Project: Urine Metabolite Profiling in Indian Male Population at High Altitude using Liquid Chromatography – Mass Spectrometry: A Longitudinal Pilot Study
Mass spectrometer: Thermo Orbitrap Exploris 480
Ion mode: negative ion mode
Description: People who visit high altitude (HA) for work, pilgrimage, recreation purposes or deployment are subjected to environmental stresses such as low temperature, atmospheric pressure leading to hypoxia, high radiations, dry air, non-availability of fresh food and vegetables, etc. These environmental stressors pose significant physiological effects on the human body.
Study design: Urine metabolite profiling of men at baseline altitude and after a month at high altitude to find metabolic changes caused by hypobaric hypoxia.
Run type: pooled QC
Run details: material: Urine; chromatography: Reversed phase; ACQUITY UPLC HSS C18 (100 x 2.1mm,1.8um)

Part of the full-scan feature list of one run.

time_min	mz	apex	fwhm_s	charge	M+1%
10.87	101.9337	2.8e6	4	-	-
10.88	115.9205	1.2e7	45	-	-
10.88	144.9231	5.4e6	9	-	-
10.92	134.8944	1.8e7	4	-	-
10.92	101.9336	2.8e6	16	-	-
10.92	132.9231	2.3e6	5	-	-
10.93	168.9888	1.3e7	5	-	-
10.93	144.9231	5.4e6	7	1	3
10.93	116.9283	3.8e6	6	-	-
10.93	112.9854	3.4e6	12	-	-
10.97	153.8685	4.6e6	5	-	-
10.97	101.9336	3.0e6	18	-	-
11.05	136.8913	5.4e6	11	-	-
11.05	201.8013	4.2e6	14	-	-
11.05	112.9854	3.4e6	3	-	-
11.06	144.9231	4.9e6	11	-	-
11.10	153.8684	3.7e6	4	-	-
11.11	168.9888	1.3e7	13	-	-
11.11	115.9205	1.2e7	10	-	-
11.11	101.9337	2.9e6	7	-	-
11.11	132.9231	2.2e6	17	-	-
11.14	116.9283	3.7e6	13	-	-
11.19	112.9854	3.7e6	9	-	-
11.22	144.9231	4.8e6	4	-	-
11.24	101.9336	2.7e6	21	-	-
11.26	201.8013	3.2e6	19	-	-
11.29	116.9283	3.4e6	4	-	-
11.31	208.0720	2.4e6	19	-	-
11.32	128.0350	2.6e6	14	-	-
11.32	267.1428	2.2e6	40	-	-
11.34	144.9230	4.4e6	6	-	-
11.34	333.1343	2.9e6	39	-	-
11.37	266.1503	6.1e6	40	1	5
11.37	208.0720	2.6e6	8	-	-
11.37	119.0347	2.3e6	5	-	-
11.39	136.8913	4.4e6	27	-	-
11.40	116.9283	3.5e6	16	-	-
11.44	100.9335	1.8e7	20	-	-
11.50	112.9854	4.1e6	18	-	-
11.57	101.9336	2.3e6	11	-	-
11.61	115.9205	8.5e6	16	-	-
11.63	112.9854	4.1e6	8	1	4
11.63	116.9283	3.0e6	24	-	-
11.65	128.0351	2.2e6	14	-	-
11.71	112.9854	4.1e6	11	-	-
11.86	144.9231	3.2e6	12	-	-
11.87	195.8103	1.2e7	13	-	-
11.87	199.8043	7.5e6	13	-	-
11.89	128.0350	2.1e6	6	-	-
11.92	100.9335	1.4e7	13	-	-
11.94	112.9854	4.3e6	31	-	-
12.00	195.8103	1.1e7	7	-	-
12.00	199.8043	6.5e6	52	-	-
12.02	309.1732	2.2e6	31	-	-
12.05	128.0351	2.3e6	10	-	-
12.12	100.9335	1.1e7	12	-	-
12.13	208.0721	3.9e6	42	-	-
12.26	100.9336	1.1e7	5	-	-
12.33	197.8073	1.3e7	48	-	-
12.33	195.8103	9.9e6	20	-	-
12.35	115.9205	5.2e6	45	-	-
12.44	112.9854	4.1e6	20	-	-
12.46	195.8103	8.6e6	11	-	-
12.46	160.8415	2.5e6	38	-	-
12.48	100.9335	9.3e6	15	-	-
12.59	112.9854	3.7e6	3	-	-
12.61	168.9888	5.8e6	9	-	-
12.62	166.0616	2.6e6	71	-	-
12.66	100.9335	8.9e6	8	-	-
12.67	195.8102	5.9e6	12	-	-
12.70	208.0721	4.5e6	34	-	-
12.70	166.0617	2.5e6	35	-	-
12.72	168.9888	5.8e6	10	-	-
12.90	195.8102	6.5e6	12	-	-
12.92	112.9854	4.1e6	28	-	-
12.97	208.0721	4.3e6	19	-	-
12.98	194.0565	2.6e6	151	-	-
13.05	115.9205	3.5e6	6	-	-
13.06	195.8102	6.4e6	8	-	-
13.06	160.8415	2.9e6	5	-	-
13.11	100.9335	6.7e6	8	-	-
13.15	208.0721	4.4e6	12	-	-
13.21	160.8415	2.7e6	24	-	-
13.23	195.8102	6.2e6	19	-	-
13.24	100.9335	6.8e6	6	-	-
13.28	168.9888	4.2e6	4	-	-
13.34	112.9854	3.6e6	9	-	-
13.49	208.0721	4.6e6	50	1	12
13.49	166.0617	2.7e6	49	-	-
13.51	100.9335	6.8e6	23	-	-
13.57	195.8102	4.4e6	12	-	-
13.61	132.8676	2.1e6	12	-	-
13.72	112.9854	3.5e6	6	-	-
13.74	168.9888	3.6e6	7	-	-
13.75	132.8676	2.2e6	9	-	-
13.77	160.8415	3.2e6	21	-	-
13.82	100.9335	4.5e6	3	-	-
13.82	195.8102	4.3e6	18	-	-
13.88	100.9335	4.6e6	12	-	-
14.01	112.9854	5.2e6	24	-	-
14.03	115.9205	2.3e6	7	-	-
14.08	136.8628	1.1e7	5	-	-
14.08	248.9597	8.9e6	3	-	-
14.08	134.8657	8.9e6	5	-	-
14.08	258.9150	4.1e6	3	-	-
14.08	102.9567	3.3e6	4	-	-
14.08	134.0608	3.1e6	4	-	-
14.08	180.9726	3.0e6	4	-	-
14.08	236.0069	2.2e6	4	-	-
14.10	336.8577	1.9e7	3	-	-
14.10	338.8578	1.4e7	5	-	-
14.10	174.9555	1.3e7	3	-	-
14.10	180.8991	1.1e7	5	-	-
14.10	102.9486	1.0e7	5	-	-
14.10	320.8854	8.8e6	3	-	-
14.10	136.9094	7.6e6	3	-	-
14.10	326.8289	6.9e6	3	-	-
14.10	170.8703	5.5e6	8	-	-
14.10	146.9230	5.0e6	4	-	-
14.10	126.8808	4.4e6	8	-	-
14.10	182.8961	3.4e6	5	-	-
14.10	102.9334	3.2e6	4	-	-
14.10	143.9386	3.2e6	5	-	-
14.10	128.8778	3.2e6	7	-	-
14.10	187.9282	3.1e6	5	-	-
14.10	172.8673	2.9e6	8	-	-
14.10	138.8598	2.5e6	4	-	-
14.10	243.0323	2.4e6	7	-	-
14.10	188.9325	2.4e6	4	-	-
14.11	170.8327	4.1e6	4	-	-
14.11	151.0607	3.7e6	4	-	-
14.11	231.9309	3.5e6	6	-	-
14.11	187.9412	3.1e6	12	-	-
14.11	263.1028	2.8e6	34	-	-
14.11	235.9253	2.7e6	5	-	-
14.11	145.9304	2.1e6	6	-	-
14.13	128.0350	1.5e7	30	1	5
14.13	126.0306	8.3e6	5	-	-
14.13	379.1207	5.9e6	11	1	23
14.13	395.1155	4.7e6	16	1	18
14.13	119.0348	4.7e6	6	-	-
14.13	330.5744	3.6e6	14	2	34
14.13	225.0589	2.7e6	6	-	-
14.13	179.0708	2.5e6	13	-	-
14.13	459.0773	2.4e6	13	1	21
14.13	475.0722	2.3e6	16	1	23
14.14	238.0766	1.0e7	8	2	23
14.14	232.0584	5.2e6	18	-	-
14.14	246.0740	5.1e6	14	-	-
14.14	158.8462	4.9e6	5	-	-
14.14	134.0608	4.7e6	4	-	-
14.14	225.0689	3.9e6	6	-	-
14.14	219.8446	3.5e6	13	-	-
14.14	181.0712	3.3e6	30	-	-
14.14	177.0398	3.2e6	7	-	-
14.14	245.0662	3.0e6	13	2	25
14.18	179.0537	7.1e6	20	-	-
14.18	187.0969	4.6e6	10	-	-
14.18	201.1125	4.0e6	20	-	-
14.18	129.0191	2.9e6	37	-	-
14.18	221.8417	2.2e6	13	-	-
14.19	199.0969	3.4e6	19	1	17
14.21	255.8212	5.8e6	10	-	-
14.21	257.8182	5.4e6	10	-	-
14.21	112.0514	4.2e6	12	-	-
14.23	134.0608	4.1e6	29	1	14
14.23	227.1281	2.3e6	36	-	-
14.24	173.0814	2.6e6	25	-	-
14.26	119.0348	4.6e6	11	-	-
14.27	193.8149	6.3e6	10	-	-
14.27	205.8389	4.7e6	19	-	-
14.27	196.8107	3.2e6	15	-	-
14.27	125.8729	2.8e6	19	-	-
14.29	201.8013	1.5e7	15	1	2
14.29	207.8360	5.7e6	19	-	-
14.29	187.0970	3.8e6	6	-	-
14.29	161.8493	2.5e6	16	-	-
14.31	193.8151	5.7e6	8	-	-
14.31	117.9285	5.3e6	5	-	-
14.31	153.8682	4.3e6	4	-	-
14.31	216.8531	4.3e6	3	-	-
14.31	155.8652	2.9e6	3	-	-
14.31	100.9335	2.9e6	3	-	-
14.34	159.0658	2.4e6	30	-	-
14.37	112.9854	5.7e6	4	-	-
14.39	151.0608	3.3e6	14	-	-
14.39	197.8108	2.2e6	4	-	-
14.40	127.0146	3.0e6	29	-	-
14.42	187.0970	5.3e6	21	-	-
14.44	201.1125	2.7e6	9	-	-
14.52	112.0515	4.0e6	10	-	-
14.57	193.8149	3.0e6	9	-	-
14.60	119.0348	3.9e6	16	-	-
14.61	151.0608	2.4e6	4	-	-
14.65	112.0515	3.7e6	8	-	-
14.65	173.0814	2.4e6	33	-	-
14.71	112.0515	3.6e6	4	-	-
14.73	151.0608	2.3e6	18	-	-
14.73	181.0712	2.1e6	7	-	-
14.84	127.0147	3.2e6	14	-	-
